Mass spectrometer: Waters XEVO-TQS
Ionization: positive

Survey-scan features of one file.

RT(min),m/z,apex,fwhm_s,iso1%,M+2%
1.65,125.740,4.5e6,22,-,-
1.65,112.997,4.0e6,41,-,-
1.65,86.676,3.9e6,31,-,-
1.65,101.149,3.8e6,71,-,-
1.65,133.938,3.7e6,108,-,-
1.65,97.178,3.4e6,27,-,-
1.65,222.948,3.3e6,149,-,-
1.65,386.738,2.3e6,22,-,-
1.68,194.837,7.6e6,20,-,-
1.68,194.965,7.5e6,16,-,-
1.68,194.709,7.2e6,12,-,-
1.68,194.773,6.8e6,14,-,-
1.68,195.413,4.5e6,20,-,-
1.68,87.124,4.5e6,35,-,-
1.68,122.026,3.6e6,22,-,-
1.68,292.680,3.2e6,84,-,-
1.68,100.701,2.9e6,27,-,-
1.72,195.093,1.2e7,12,-,-
1.72,195.029,1.0e7,12,-,-
1.72,195.157,9.1e6,16,-,-
1.72,195.285,8.0e6,12,-,-
1.72,194.901,7.9e6,14,-,-
1.72,195.221,7.3e6,18,-,-
1.72,195.349,6.7e6,16,-,-
1.72,194.645,6.3e6,14,-,-
1.72,194.581,5.3e6,10,-,-
1.72,150.267,4.2e6,120,-,-
1.72,293.320,2.7e6,14,-,-
1.72,236.011,2.6e6,10,-,-
1.72,194.517,2.4e6,18,-,-
1.75,110.819,6.7e6,22,-,-
1.75,87.252,6.6e6,29,-,-
1.75,149.883,5.2e6,24,-,-
1.75,86.740,4.6e6,27,-,-
1.75,96.858,3.6e6,16,-,-
1.75,181.774,3.2e6,45,-,-
1.75,97.114,3.1e6,14,-,-
1.75,176.715,2.7e6,24,-,-
1.75,150.395,2.6e6,33,-,-
1.75,132.657,2.3e6,16,-,-
1.78,178.508,5.8e6,41,-,-
1.78,126.189,3.4e6,27,-,-
1.78,178.572,3.1e6,75,-,-
1.78,296.073,2.9e6,24,-,-
1.78,295.817,2.8e6,20,-,-
1.78,150.459,2.4e6,14,-,-
1.82,327.064,2.1e7,8,-,-
1.82,344.415,1.7e7,8,-,-
1.82,327.448,1.7e7,8,-,-
1.82,327.000,1.7e7,8,-,-
1.82,327.512,1.6e7,10,-,-
1.82,327.576,1.2e7,6,-,-
1.82,126.125,6.4e6,29,-,-
1.82,327.640,6.2e6,6,-,-
1.82,328.152,6.1e6,22,-,-
1.82,327.768,5.4e6,8,-,-
1.82,125.933,5.2e6,27,-,-
1.82,327.896,5.0e6,43,-,-
1.82,328.088,4.7e6,45,-,-
1.82,328.280,4.5e6,24,-,-
1.82,327.960,4.4e6,31,-,-
1.82,327.704,4.4e6,37,-,-
1.82,328.216,4.1e6,35,-,-
1.82,328.024,4.0e6,41,-,-
1.82,327.832,4.0e6,22,-,-
1.82,150.331,3.7e6,20,-,-
1.82,127.854,3.3e6,24,-,-
1.82,68.487,3.3e6,49,-,-
1.82,133.041,2.7e6,41,-,-
1.82,101.341,2.6e6,67,-,-
1.82,149.179,2.0e6,8,-,-
1.82,177.419,1.8e6,20,-,-
1.85,111.267,9.1e6,33,-,-
1.85,86.804,5.9e6,27,-,-
1.85,113.829,5.1e6,75,-,-
1.85,87.060,4.3e6,27,-,-
1.85,109.090,3.2e6,33,-,-
1.85,111.652,3.2e6,12,-,-
1.85,147.322,2.9e6,16,-,-
1.85,296.137,2.7e6,18,-,-
1.85,182.222,2.6e6,29,-,-
1.85,118.376,2.4e6,12,-,-
1.85,235.883,2.2e6,22,-,-
1.89,111.203,9.2e6,12,-,-
1.89,111.139,9.1e6,18,-,-
1.89,111.396,6.7e6,12,-,-
1.89,112.804,5.7e6,14,-,-
1.89,112.868,4.9e6,10,-,-
1.89,113.061,4.3e6,49,-,-
1.89,111.460,4.3e6,14,-,-
1.89,111.972,4.0e6,12,-,-
1.89,112.932,3.9e6,57,-,-
1.89,179.276,3.1e6,24,-,-
1.89,295.945,2.8e6,27,-,-
1.89,170.631,2.6e6,16,-,-
1.89,169.158,2.6e6,14,-,-
1.92,178.828,3.5e6,84,-,-
1.95,387.826,1.6e7,8,-,-
1.95,371.115,6.2e6,16,-,-
1.95,126.061,5.1e6,59,-,-
